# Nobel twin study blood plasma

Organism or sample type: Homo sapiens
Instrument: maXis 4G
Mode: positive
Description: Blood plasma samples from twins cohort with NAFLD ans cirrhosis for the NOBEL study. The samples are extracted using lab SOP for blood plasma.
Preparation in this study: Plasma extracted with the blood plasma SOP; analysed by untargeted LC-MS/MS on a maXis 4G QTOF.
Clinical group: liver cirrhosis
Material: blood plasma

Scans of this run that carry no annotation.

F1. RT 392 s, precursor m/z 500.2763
peak	mz	intensity
1	500.2801	66
2	491.8399	16
3	483.2666	39
4	459.6864	15
5	398.2751	15
6	360.1324	18
7	359.2604	100
8	344.9666	15
9	220.9743	14
10	207.2156	16
11	131.0859	22
12	94.8601	14
13	85.0646	15
14	80.9465	15

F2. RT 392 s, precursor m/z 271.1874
peak	mz	intensity
1	271.1872	100
2	251.1980	10
3	240.8286	11
4	220.9354	16
5	211.0939	16
6	180.7844	26
7	159.1030	16
8	151.0718	18
9	136.9277	17
10	126.9622	22
11	118.9224	12
12	117.0929	21
13	102.0892	11
14	85.0668	20

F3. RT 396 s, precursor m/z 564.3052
peak	mz	intensity
1	564.3080	100
2	562.3029	6
3	561.8237	4
4	561.2955	5
5	561.2424	5
6	506.2273	18
7	505.2337	56
8	461.2099	9
9	381.2381	5
10	260.0445	4
11	184.0625	4
12	146.9808	13
13	124.9988	6
14	104.1056	46

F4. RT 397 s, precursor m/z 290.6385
peak	mz	intensity
1	242.1117	33
2	231.0118	31
3	217.8762	27
4	214.0643	31
5	210.9684	52
6	202.0406	33
7	192.9580	29
8	184.0729	100
9	162.9448	41
10	149.0105	27
11	148.0728	27
12	147.1279	39
13	136.9298	32
14	135.1204	45

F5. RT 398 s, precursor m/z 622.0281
peak	mz	intensity
1	622.0283	100
2	540.0031	12
3	477.9916	5
4	455.9861	5
5	393.9685	8
6	373.9709	6
7	332.9372	5
8	300.2937	7
9	289.9415	7
10	285.9555	5
11	246.9255	7
12	228.9065	4
13	210.9224	7
14	184.0746	10

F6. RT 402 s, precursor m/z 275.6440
peak	mz	intensity
1	256.0039	100
2	240.0992	64
3	231.1200	78
4	217.0246	67
5	216.9993	84
6	166.0166	58
7	147.1177	64
8	135.0766	84
9	125.0083	69
10	119.0190	91
11	109.1032	71
12	106.0862	85
13	95.1019	60
14	83.0831	93

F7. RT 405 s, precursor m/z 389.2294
peak	mz	intensity
1	389.2325	100
2	387.2003	8
3	355.1867	12
4	349.1922	7
5	331.1948	12
6	310.1833	8
7	223.0647	8
8	215.1054	8
9	187.0777	8
10	153.0926	7
11	151.0728	7
12	132.9649	10
13	130.9348	7
14	102.0921	9

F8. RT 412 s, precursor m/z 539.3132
peak	mz	intensity
1	539.3162	8
2	483.2468	11
3	359.2567	3
4	337.2728	17
5	308.2591	4
6	184.0725	100
7	146.9812	22
8	124.9999	8
9	86.0940	6

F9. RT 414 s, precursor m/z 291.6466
peak	mz	intensity
1	250.1855	14
2	249.1860	100
3	240.0999	81
4	233.1543	46
5	198.9659	18
6	184.0714	90
7	180.9595	20
8	162.9464	36
9	153.0172	14
10	136.9319	18
11	125.0012	33
12	112.9895	27
13	104.1051	22
14	86.0965	36

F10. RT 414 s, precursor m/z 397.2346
peak	mz	intensity
1	397.2343	100
2	395.2304	12
3	379.3080	7
4	378.2708	7
5	363.0800	7
6	323.2217	6
7	222.1018	7
8	203.1765	7
9	197.1341	7
10	179.1028	6
11	177.1231	6
12	133.1011	7
13	117.0701	6
14	85.0287	7

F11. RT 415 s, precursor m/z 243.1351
peak	mz	intensity
1	243.1369	100
2	241.1244	5
3	228.1092	3
4	223.1684	2
5	222.7972	2
6	213.1615	3
7	209.1901	5
8	200.0955	2
9	181.9460	2
10	161.9715	2
11	159.9703	4
12	88.9626	3

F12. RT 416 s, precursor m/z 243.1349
peak	mz	intensity
1	243.1365	100
2	227.1964	5
3	225.1841	6
4	180.9801	8
5	160.9310	5
6	159.9729	8
7	141.9577	7
8	140.0405	6

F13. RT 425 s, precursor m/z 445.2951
peak	mz	intensity
1	445.2957	100
2	443.3464	21
3	427.2839	23
4	399.2929	30
5	335.2283	16
6	271.2028	96
7	253.1944	35
8	165.1477	15
9	159.0783	19
10	149.0926	85
11	147.1198	22
12	143.0866	20
13	129.0897	15
14	99.0463	15

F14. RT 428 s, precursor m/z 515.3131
peak	mz	intensity
1	515.3120	30
2	512.3566	10
3	469.3690	8
4	468.3647	13
5	460.2448	7
6	459.2457	36
7	363.2844	9
8	314.2776	14
9	313.2725	71
10	184.0725	100
11	146.9814	90
12	124.9970	13
13	104.1057	34
14	86.0949	15

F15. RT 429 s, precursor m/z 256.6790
peak	mz	intensity
1	253.1491	21
2	251.1617	16
3	248.1783	26
4	230.0962	28
5	193.1895	16
6	186.1078	38
7	179.0993	13
8	173.1621	17
9	171.0234	24
10	139.1125	11
11	127.0308	100
12	113.0129	11
13	85.0975	19
14	83.0841	26

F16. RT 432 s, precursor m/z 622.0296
peak	mz	intensity
1	622.0333	100
2	620.2825	6
3	605.3108	5
4	558.0212	6
5	499.2304	4
6	492.2559	4
7	477.9935	13
8	475.9918	8
9	393.9706	9
10	372.9729	4
11	254.9227	4
12	247.9373	5
13	229.9150	5
14	221.0802	4

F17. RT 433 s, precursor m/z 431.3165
peak	mz	intensity
1	431.3167	100
2	413.3030	11
3	396.2923	16
4	395.2930	25
5	388.3268	7
6	378.2879	6
7	373.2312	7
8	367.2978	11
9	289.1077	6
10	270.1930	6
11	199.1453	7
12	125.0580	8
13	121.0975	7
14	121.0611	6

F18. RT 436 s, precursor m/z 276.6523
peak	mz	intensity
1	258.8354	24
2	258.0342	22
3	240.0946	22
4	237.1428	25
5	199.9335	23
6	184.0709	97
7	166.0629	51
8	163.0169	25
9	162.9435	100
10	124.9982	33
11	121.0211	36
12	117.0874	29
13	115.1127	22
14	104.1073	26

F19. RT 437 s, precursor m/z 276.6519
peak	mz	intensity
1	274.0107	25
2	269.9828	17
3	256.0017	17
4	244.0259	18
5	240.0979	17
6	200.9669	18
7	196.9259	19
8	184.1053	18
9	184.0711	100
10	180.9559	17
11	155.9574	15
12	136.9295	17
13	112.9897	49
14	109.1018	17

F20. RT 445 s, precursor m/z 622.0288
peak	mz	intensity
1	622.0287	100
2	619.3783	3
3	575.1306	5
4	572.3356	3
5	542.3235	3
6	540.0063	22
7	509.2711	3
8	367.2242	3
9	351.9597	4
10	333.9703	3
11	331.9517	4
12	287.9417	3
13	269.9347	4
14	204.9760	4

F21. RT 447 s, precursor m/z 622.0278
peak	mz	intensity
1	622.0282	100
2	540.0037	7
3	494.9936	5
4	477.9911	8
5	413.9782	5
6	393.9741	8
7	363.2967	7
8	291.9349	9
9	269.9370	5
10	227.9259	8
11	212.9137	8
12	204.9759	6
13	186.9664	8
14	125.9897	7

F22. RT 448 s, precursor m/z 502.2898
peak	mz	intensity
1	502.2925	100
2	499.3068	18
3	469.7621	9
4	460.2625	24
5	459.2477	54
6	459.1641	8
7	445.2626	9
8	442.2433	10
9	441.2440	27
10	439.6691	10
11	379.2916	8
12	363.2875	10
13	339.2866	17
14	290.1679	10

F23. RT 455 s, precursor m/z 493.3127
peak	mz	intensity
1	493.3142	100
2	491.3276	2
3	449.3101	1
4	366.3870	1
5	313.2744	3
6	259.1148	2
7	185.0773	3
8	184.0727	42
9	165.0882	1
10	155.0677	1
11	140.0670	3
12	124.9963	1
13	104.1059	9
14	86.0968	2

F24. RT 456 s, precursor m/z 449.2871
peak	mz	intensity
1	449.2902	100
2	447.3560	12
3	447.3094	5
4	430.3451	7
5	429.3405	18
6	411.3279	7
7	401.3340	6
8	387.3218	11
9	384.3405	7
10	315.2315	5
11	291.2316	5
12	259.2421	5
13	151.1176	8
14	119.0865	9

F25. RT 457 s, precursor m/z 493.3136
peak	mz	intensity
1	493.3142	80
2	491.3618	5
3	491.3269	7
4	478.3277	5
5	432.1608	4
6	313.2755	8
7	247.1928	4
8	246.9705	4
9	184.0724	100
10	182.9982	4
11	129.0559	4
12	125.0002	7
13	124.0866	4
14	104.1064	20

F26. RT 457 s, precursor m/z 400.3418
peak	mz	intensity
1	400.3432	100
2	398.2447	1
3	342.2852	2
4	341.2737	6
5	341.2250	1
6	339.2173	2
7	299.1572	2
8	290.1674	2
9	283.2590	1
10	240.2338	1
11	225.0242	1
12	199.0722	1
13	184.0695	2
14	85.0278	28

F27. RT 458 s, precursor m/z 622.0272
peak	mz	intensity
1	622.0305	100
2	558.9764	7
3	540.0043	12
4	477.9885	4
5	413.9771	4
6	393.9728	4
7	331.9523	5
8	297.1240	4
9	287.9481	5
10	248.9278	4
11	246.9149	4
12	245.9369	4
13	228.9085	4
14	212.9154	7

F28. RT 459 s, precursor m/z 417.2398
peak	mz	intensity
1	417.2354	68
2	415.2872	51
3	401.3043	54
4	333.0326	52
5	321.1418	93
6	319.2200	58
7	263.2383	100
8	257.0532	51
9	221.0537	80
10	165.1580	52
11	162.9460	91
12	146.9792	79
13	123.1149	67
14	93.0706	52

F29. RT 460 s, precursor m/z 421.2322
peak	mz	intensity
1	421.2350	100
2	419.2323	3
3	419.1853	11
4	380.2473	2
5	358.2312	2
6	321.1448	13
7	270.1688	2
8	240.1040	3
9	221.0550	8
10	204.0464	2
11	191.1064	2
12	149.0231	4
13	146.9820	5
14	90.0557	3

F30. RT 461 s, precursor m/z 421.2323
peak	mz	intensity
1	421.2329	100
2	419.3127	6
3	419.1832	40
4	406.3125	5
5	404.2563	5
6	383.2160	5
7	367.1965	5
8	321.1481	11
9	249.1886	6
10	220.0986	5
11	146.9821	26
12	137.1307	6
13	98.9832	5
14	86.0946	5

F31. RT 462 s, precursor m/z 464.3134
peak	mz	intensity
1	464.3151	100
2	447.3120	4
3	446.2998	7
4	405.3477	3
5	390.2793	3
6	356.1600	3
7	311.3188	7
8	310.3093	22
9	293.3025	20
10	292.2992	62
11	198.0508	4
12	173.0198	6
13	155.0097	5
14	95.0844	3

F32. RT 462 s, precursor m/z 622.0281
peak	mz	intensity
1	622.0295	100
2	540.0020	13
3	480.3615	4
4	411.7950	5
5	393.9761	7
6	391.3154	4
7	289.9371	4
8	269.9397	5
9	267.9352	7
10	248.9840	5
11	243.9425	11
12	227.9228	7
13	190.9692	4
14	184.0721	7

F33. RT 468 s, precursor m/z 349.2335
peak	mz	intensity
1	349.2355	100
2	347.1860	10
3	331.9160	12
4	330.2893	10
5	317.2114	17
6	315.2282	16
7	303.1862	13
8	296.8573	12
9	264.9138	11
10	166.8670	11
11	158.9644	15
12	157.0955	13
13	149.1332	15
14	125.0562	11

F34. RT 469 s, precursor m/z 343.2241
peak	mz	intensity
1	343.2281	63
2	341.2068	16
3	326.2134	29
4	325.2095	72
5	303.2231	28
6	302.1445	36
7	301.1409	100
8	299.0569	14
9	268.1651	18
10	219.2100	14
11	129.0707	14
12	117.0739	19
13	107.0834	13
14	105.0325	16

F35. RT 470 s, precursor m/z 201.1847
peak	mz	intensity
1	201.1861	100
2	179.1081	28
3	167.1017	10
4	160.9013	8
5	155.9734	9
6	153.9519	9
7	141.9584	8
8	103.0725	29
9	100.0370	8
10	97.9888	19
11	89.0606	19
12	84.0519	9
13	83.0478	8
14	83.0147	8

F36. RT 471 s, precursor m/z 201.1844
peak	mz	intensity
1	201.1820	100
2	182.9637	12
3	182.1559	9
4	179.1082	17
5	178.9570	12
6	173.0121	11
7	142.9394	10
8	117.0927	12
9	116.9270	11
10	103.0744	42
11	101.0607	8
12	91.0641	12
13	89.0604	11
14	83.0836	22

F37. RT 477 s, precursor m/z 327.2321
peak	mz	intensity
1	327.2328	100
2	309.2231	24
3	285.2824	16
4	285.1330	17
5	267.2104	19
6	226.2601	16
7	167.1022	15
8	157.1025	15
9	143.0835	21
10	133.0980	17
11	131.0860	40
12	119.9076	20
13	109.1004	16
14	87.0475	19

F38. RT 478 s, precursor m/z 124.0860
peak	mz	intensity
1	124.0862	100
2	83.0599	12
3	80.9301	12

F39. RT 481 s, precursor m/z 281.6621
peak	mz	intensity
1	240.0987	100
2	229.0760	11
3	199.1692	9
4	184.0728	70
5	181.0155	15
6	176.0485	11
7	167.0435	10
8	154.9476	10
9	136.9310	13
10	135.9204	10
11	124.9969	10
12	111.1152	8
13	104.1075	22
14	86.0947	14

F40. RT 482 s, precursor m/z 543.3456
peak	mz	intensity
1	543.3447	41
2	507.4985	14
3	498.4942	11
4	488.2834	14
5	487.2778	54
6	343.3054	10
7	342.3054	16
8	341.3054	77
9	319.1920	9
10	285.2785	10
11	184.0700	14
12	146.9805	100
13	104.1066	24
14	86.0947	22

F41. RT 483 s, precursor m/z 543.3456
peak	mz	intensity
1	540.3786	13
2	528.2600	15
3	507.5020	15
4	505.2860	19
5	498.4900	79
6	487.2788	74
7	480.4839	12
8	385.2902	14
9	341.3036	54
10	251.1340	18
11	249.0917	12
12	146.9830	100
13	95.0844	13
14	80.9472	19

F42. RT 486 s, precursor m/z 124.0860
peak	mz	intensity
1	124.0861	100
2	116.9709	5
3	115.9640	9
4	102.9569	6
5	84.9460	6
6	83.0585	5

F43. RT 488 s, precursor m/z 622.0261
peak	mz	intensity
1	622.0328	100
2	477.9805	9
3	476.0093	8
4	461.2631	8
5	443.2537	15
6	429.3318	10
7	342.3094	10
8	341.3043	32
9	283.0193	17
10	265.0074	9
11	244.9234	9
12	227.9249	17
13	164.9531	11
14	104.1051	8

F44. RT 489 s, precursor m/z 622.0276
peak	mz	intensity
1	622.0314	100
2	558.0007	9
3	539.9895	16
4	461.2507	7
5	455.9882	7
6	429.3377	11
7	372.9491	7
8	341.3044	12
9	311.9390	8
10	266.0212	7
11	247.9317	11
12	154.9995	7
13	136.9352	8
14	104.1051	10

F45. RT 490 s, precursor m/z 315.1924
peak	mz	intensity
1	315.1940	100
2	291.6838	10
3	267.2368	8
4	253.2127	7
5	226.9944	9
6	214.9289	8
7	208.0540	7
8	199.0965	7
9	197.0354	18
10	178.9841	9
11	178.9090	10
12	167.0896	9
13	159.0497	12
14	111.1166	9

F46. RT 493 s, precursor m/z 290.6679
peak	mz	intensity
1	289.1232	57
2	267.2702	71
3	247.9478	87
4	246.1769	100
5	241.0815	70
6	239.9805	54
7	227.1547	63
8	221.0762	56
9	207.1333	67
10	137.0126	52
11	130.9975	62
12	127.1111	60
13	99.0803	63
14	81.0676	56

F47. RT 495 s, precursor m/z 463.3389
peak	mz	intensity
1	463.3385	100
2	461.3276	13
3	461.2790	13
4	450.8378	11
5	434.7621	12
6	429.3412	13
7	411.3093	10
8	402.3100	9
9	391.2925	8
10	378.7138	8
11	278.2206	8
12	239.1720	11
13	211.0982	9
14	86.0954	9

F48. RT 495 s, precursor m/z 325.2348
peak	mz	intensity
1	325.2378	100
2	307.2224	5
3	293.2114	10
4	249.1467	8
5	227.0999	5
6	224.2065	8
7	212.0163	8
8	199.1396	6
9	197.0403	11
10	193.1204	7
11	185.1130	6
12	180.9617	6
13	135.1164	5
14	95.0855	7

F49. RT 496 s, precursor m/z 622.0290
peak	mz	intensity
1	622.0284	100
2	619.3642	3
3	558.0231	4
4	477.9824	6
5	371.9628	4
6	331.9494	6
7	274.9340	4
8	267.9425	6
9	229.9190	7
10	227.9262	4
11	224.9770	4
12	184.0720	17
13	165.9425	4
14	113.0592	4

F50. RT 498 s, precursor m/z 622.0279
peak	mz	intensity
1	622.0304	100
2	546.3641	4
3	540.0005	11
4	486.2524	4
5	478.0013	3
6	418.2148	3
7	416.9498	5
8	411.9853	4
9	331.9510	3
10	309.9510	4
11	274.9284	3
12	227.9290	3
13	225.9242	4
14	165.0899	4

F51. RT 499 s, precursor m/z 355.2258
peak	mz	intensity
1	355.2283	100
2	353.2257	14
3	351.1985	12
4	347.1777	13
5	331.3070	32
6	221.2271	13
7	184.0767	47
8	159.1151	15
9	144.0636	17
10	121.1025	22
11	118.9644	15
12	111.1163	14
13	96.0956	17
14	85.0989	13

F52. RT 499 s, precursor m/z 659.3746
peak	mz	intensity
1	659.3792	65
2	657.4209	17
3	510.3356	12
4	485.3528	29
5	484.3493	18
6	483.3455	100
7	343.1962	16
8	337.2643	13
9	311.1155	13
10	276.0664	16
11	184.0730	19
12	158.9321	13
13	147.0783	12
14	125.0365	12

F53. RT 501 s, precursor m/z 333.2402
peak	mz	intensity
1	333.2367	100
2	331.2635	13
3	325.6937	5
4	301.8556	5
5	290.8601	5
6	282.0025	9
7	272.9858	5
8	257.9832	5
9	230.8946	5
10	228.0249	6
11	174.9015	5
12	149.1327	5
13	121.1045	7
14	111.0616	5

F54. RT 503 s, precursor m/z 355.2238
peak	mz	intensity
1	355.2257	100
2	331.3206	7
3	326.1341	8
4	304.1787	10
5	303.1860	7
6	229.0528	10
7	201.9138	7
8	200.9719	8
9	186.9443	10
10	162.9510	8
11	149.0941	8
12	141.0205	8
13	121.1045	7
14	81.0703	15

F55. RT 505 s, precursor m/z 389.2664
peak	mz	intensity
1	389.2686	100
2	387.2540	51
3	380.2668	6
4	355.2812	6
5	328.2079	8
6	319.0564	6
7	297.0807	6
8	264.2576	5
9	243.1978	6
10	223.0629	11
11	207.1436	5
12	161.1004	5
13	147.1216	5
14	79.0568	7

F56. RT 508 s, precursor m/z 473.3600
peak	mz	intensity
1	473.3563	100
2	471.3437	15
3	455.3615	12
4	417.2985	10
5	412.9814	8
6	345.2614	9
7	231.2059	15
8	209.1322	8
9	191.0629	9
10	163.1128	10
11	149.1330	14
12	143.0934	8
13	135.1146	12
14	121.1003	11

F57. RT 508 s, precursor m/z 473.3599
peak	mz	intensity
1	473.3591	100
2	455.3397	9
3	235.1690	10
4	221.0046	6
5	217.0705	7
6	209.1544	7
7	199.1451	7
8	191.1783	8
9	184.0722	6
10	135.0815	6
11	97.1017	10
12	96.0876	11
13	95.0857	12
14	79.0536	9

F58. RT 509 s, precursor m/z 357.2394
peak	mz	intensity
1	357.2403	100
2	355.2814	13
3	355.2453	4
4	342.3748	5
5	319.2451	4
6	315.2352	4
7	315.0573	6
8	239.0085	4
9	233.2247	4
10	210.9919	3
11	187.0269	4
12	149.0896	4
13	133.0156	3
14	114.0370	4

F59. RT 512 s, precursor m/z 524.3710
peak	mz	intensity
1	524.3724	75
2	522.3550	9
3	521.2825	10
4	506.3682	7
5	504.3596	5
6	498.4816	8
7	483.5515	5
8	389.2938	5
9	185.0771	12
10	184.0727	100
11	178.0026	5
12	125.0016	18
13	121.1030	5
14	104.1046	32

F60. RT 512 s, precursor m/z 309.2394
peak	mz	intensity
1	309.2426	100
2	307.2610	9
3	281.2161	12
4	247.2004	8
5	245.2175	9
6	240.0963	11
7	238.0840	10
8	210.0668	12
9	175.0366	10
10	165.1623	8
11	163.0014	10
12	123.9708	8
13	109.1044	19
14	83.0837	11

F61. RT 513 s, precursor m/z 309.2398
peak	mz	intensity
1	309.2406	100
2	307.2654	38
3	307.2094	17
4	293.0785	18
5	261.1481	18
6	229.0791	23
7	221.9639	15
8	221.1524	22
9	220.9727	14
10	182.0150	14
11	172.9518	14
12	167.0378	22
13	129.0557	16
14	95.0840	20

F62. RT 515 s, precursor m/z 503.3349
peak	mz	intensity
1	503.3358	100
2	501.3862	27
3	501.3094	24
4	465.2838	12
5	361.2722	14
6	324.8424	12
7	319.2225	17
8	245.1939	12
9	223.8183	13
10	198.9328	14
11	185.1362	20
12	161.1333	12
13	151.1108	17
14	131.0852	14

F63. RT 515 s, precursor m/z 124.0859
peak	mz	intensity
1	124.0866	100
2	84.9620	11

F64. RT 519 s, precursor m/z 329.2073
peak	mz	intensity
1	329.2101	100
2	327.4036	12
3	309.1465	14
4	304.0955	10
5	275.0796	10
6	249.0547	11
7	243.1965	12
8	237.2247	9
9	236.1823	10
10	206.0435	12
11	193.8745	10
12	149.1244	9
13	85.0981	11
14	80.9464	9

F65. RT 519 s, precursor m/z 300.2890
peak	mz	intensity
1	300.2897	100
2	283.2544	16
3	269.9883	11
4	253.1842	11
5	237.1169	9
6	233.9826	8
7	210.1925	15
8	187.0371	9
9	184.0706	12
10	171.9746	9
11	141.0777	9
12	135.1158	9
13	85.1004	15
14	85.0619	10

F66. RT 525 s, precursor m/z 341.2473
peak	mz	intensity
1	341.2488	100
2	310.2198	11
3	309.2210	15
4	291.2104	10
5	267.2146	13
6	249.1616	12
7	221.1338	11
8	199.1463	11
9	185.0983	12
10	183.1129	8
11	159.1192	10
12	143.0857	17
13	131.0858	16
14	129.0689	14

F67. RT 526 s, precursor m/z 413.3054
peak	mz	intensity
1	413.3052	100
2	396.3014	5
3	395.2990	9
4	367.2908	4
5	355.2084	5
6	337.2044	6
7	279.2074	4
8	277.2134	10
9	205.0958	6
10	175.1161	4
11	135.1153	6
12	133.0651	9
13	110.1041	6
14	95.0824	6

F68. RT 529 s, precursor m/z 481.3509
peak	mz	intensity
1	481.3499	67
2	479.3710	100
3	467.3804	13
4	449.3617	10
5	447.3528	24
6	435.3449	12
7	431.3578	26
8	379.2339	11
9	308.7075	15
10	308.3261	13
11	279.2271	17
12	277.2523	12
13	145.1028	14
14	97.0972	11

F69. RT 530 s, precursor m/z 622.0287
peak	mz	intensity
1	622.0295	100
2	619.4453	10
3	584.3917	8
4	565.3824	5
5	558.0076	6
6	539.9966	6
7	455.9933	8
8	351.9512	7
9	313.2147	5
10	311.9509	5
11	228.9059	6
12	212.9153	6
13	205.9814	5
14	184.0767	19

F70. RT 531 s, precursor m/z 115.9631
peak	mz	intensity
1	115.9627	100
2	99.0445	10
3	92.9470	10
4	89.0582	14

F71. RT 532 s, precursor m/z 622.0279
peak	mz	intensity
1	622.0272	100
2	620.4195	5
3	521.2988	5
4	477.9950	7
5	449.2074	7
6	393.9712	7
7	357.2364	11
8	336.9524	5
9	319.1926	6
10	290.0057	5
11	289.9419	11
12	240.0953	6
13	206.9711	6
14	117.9915	5

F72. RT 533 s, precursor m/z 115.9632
peak	mz	intensity
1	115.9629	100
2	97.0676	9

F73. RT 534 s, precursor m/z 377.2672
peak	mz	intensity
1	377.2654	100
2	375.2709	11
3	357.2774	8
4	341.2533	10
5	339.2411	13
6	334.2384	7
7	329.2838	8
8	281.2271	7
9	269.2422	8
10	229.2019	8
11	215.1767	7
12	133.1014	9
13	117.0704	9
14	81.0709	6

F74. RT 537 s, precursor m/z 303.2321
peak	mz	intensity
1	303.2332	100
2	301.2083	10
3	261.1797	7
4	230.2519	8
5	219.1348	10
6	189.1594	9
7	175.1494	13
8	162.1353	8
9	147.1154	10
10	133.0999	16
11	123.1128	10
12	121.1038	8
13	109.1010	11
14	81.0680	13

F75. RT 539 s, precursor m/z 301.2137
peak	mz	intensity
1	301.2146	100
2	283.2828	7
3	269.1660	10
4	267.1602	11
5	219.0892	7
6	211.1053	7
7	185.1257	7
8	175.1391	8
9	174.1291	8
10	172.0852	7
11	165.0704	7
12	159.1161	8
13	142.0551	10
14	81.0699	8

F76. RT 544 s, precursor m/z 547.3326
peak	mz	intensity
1	510.2852	4
2	509.2751	21
3	488.3017	32
4	487.2962	100
5	432.2391	9
6	431.2324	35
7	377.1842	6
8	376.1756	23
9	375.1714	89
10	320.1118	10
11	319.1092	45
12	264.0486	5
13	263.0456	68
14	165.0685	6

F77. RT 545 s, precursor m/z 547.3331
peak	mz	intensity
1	510.2805	5
2	509.2825	16
3	489.3022	8
4	488.3014	35
5	487.2975	85
6	432.2388	9
7	431.2356	51
8	393.1832	5
9	376.1751	22
10	375.1721	100
11	320.1120	7
12	319.1091	35
13	263.0454	39
14	184.0726	5

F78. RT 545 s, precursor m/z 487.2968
peak	mz	intensity
1	487.2993	77
2	485.3204	7
3	433.2378	5
4	432.2408	16
5	431.2346	80
6	377.1761	6
7	376.1747	19
8	375.1717	100
9	320.1091	6
10	319.1086	49
11	299.2672	4
12	281.2469	4
13	264.0488	7
14	263.0462	61

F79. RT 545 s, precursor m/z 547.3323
peak	mz	intensity
1	510.2829	6
2	509.2805	23
3	489.2892	4
4	488.3000	32
5	487.3008	100
6	432.2327	7
7	431.2375	48
8	376.1770	25
9	375.1736	75
10	320.1124	17
11	319.1097	60
12	264.0490	10
13	263.0456	63
14	184.0719	7

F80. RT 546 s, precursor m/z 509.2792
peak	mz	intensity
1	509.2779	100
2	507.3658	48
3	506.3464	5
4	454.2280	2
5	453.2222	6
6	377.3467	3
7	349.0403	2
8	341.2466	2
9	340.2527	3
10	339.2489	15
11	316.2315	2
12	227.1257	4
13	221.1849	2
14	184.0745	2

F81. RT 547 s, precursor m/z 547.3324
peak	mz	intensity
1	510.2830	4
2	509.2756	25
3	488.2975	32
4	487.2987	100
5	432.2364	9
6	431.2383	35
7	376.1722	27
8	375.1720	91
9	320.1142	7
10	319.1074	41
11	264.0476	11
12	263.0467	56
13	184.0728	14
14	104.1055	7

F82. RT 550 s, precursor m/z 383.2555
peak	mz	intensity
1	383.2564	100
2	381.3354	7
3	353.7803	6
4	345.2712	10
5	343.2195	9
6	342.4143	7
7	339.1219	9
8	205.2015	7
9	187.1523	7
10	160.1127	7
11	157.1024	6
12	145.0914	8
13	109.1046	6
14	94.0639	7

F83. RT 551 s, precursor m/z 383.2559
peak	mz	intensity
1	383.2577	100
2	381.2086	12
3	363.2964	15
4	362.2681	10
5	345.2164	12
6	299.1119	12
7	249.1859	10
8	239.1750	19
9	197.1395	11
10	184.0760	24
11	165.1607	11
12	161.1285	10
13	143.0833	11
14	143.0040	12

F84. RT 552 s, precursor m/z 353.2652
peak	mz	intensity
1	353.2689	100
2	351.2018	6
3	319.2676	6
4	313.2896	5
5	293.1098	6
6	199.1486	9
7	184.0707	16
8	138.0603	6
9	125.0056	5
10	109.0977	5
11	107.0875	6
12	91.0368	4
13	86.0944	5
14	79.0598	4

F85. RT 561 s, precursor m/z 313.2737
peak	mz	intensity
1	313.2753	100
2	311.3045	97
3	230.2287	4
4	229.2274	17
5	186.2228	13
6	85.0985	6
7	81.0698	3

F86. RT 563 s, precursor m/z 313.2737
peak	mz	intensity
1	313.2781	55
2	311.3062	100
3	294.2385	8
4	287.0338	7
5	279.2433	7
6	271.8964	9
7	271.1205	9
8	257.2535	13
9	237.2146	8
10	230.2356	9
11	229.2257	30
12	175.1046	9
13	95.0828	11
14	83.0845	13

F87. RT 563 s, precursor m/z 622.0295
peak	mz	intensity
1	622.0324	100
2	619.4131	9
3	582.3737	4
4	558.0173	8
5	540.0090	8
6	494.2036	5
7	367.1944	4
8	353.2684	4
9	333.9441	5
10	323.1170	5
11	262.1807	4
12	228.9145	5
13	184.0715	15
14	167.9392	4

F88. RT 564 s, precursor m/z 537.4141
peak	mz	intensity
1	535.3921	81
2	534.3870	69
3	520.4083	64
4	519.4057	57
5	517.3959	45
6	502.3983	53
7	501.3939	65
8	391.3420	42
9	389.3398	71
10	319.2606	54
11	293.2415	90
12	189.1632	41
13	104.1051	100
14	81.0693	46

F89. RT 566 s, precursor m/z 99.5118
peak	mz	intensity
1	98.0073	29
2	97.0092	72
3	88.0015	100
4	84.9904	27

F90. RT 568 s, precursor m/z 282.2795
peak	mz	intensity
1	282.2817	100
2	250.0392	15
3	241.2797	14
4	191.1823	13
5	156.1414	14
6	155.1470	16
7	145.1043	14
8	135.1136	12
9	125.0918	12
10	110.1054	12
11	100.0734	12
12	98.1041	17
13	97.1007	13
14	85.0325	13

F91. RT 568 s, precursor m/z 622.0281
peak	mz	intensity
1	622.0274	100
2	619.4590	9
3	579.2493	5
4	558.0193	6
5	540.0086	8
6	415.9765	5
7	393.9786	5
8	347.9674	5
9	334.1669	4
10	290.9266	5
11	184.0744	29
12	165.0908	4
13	165.0214	4
14	125.0003	7
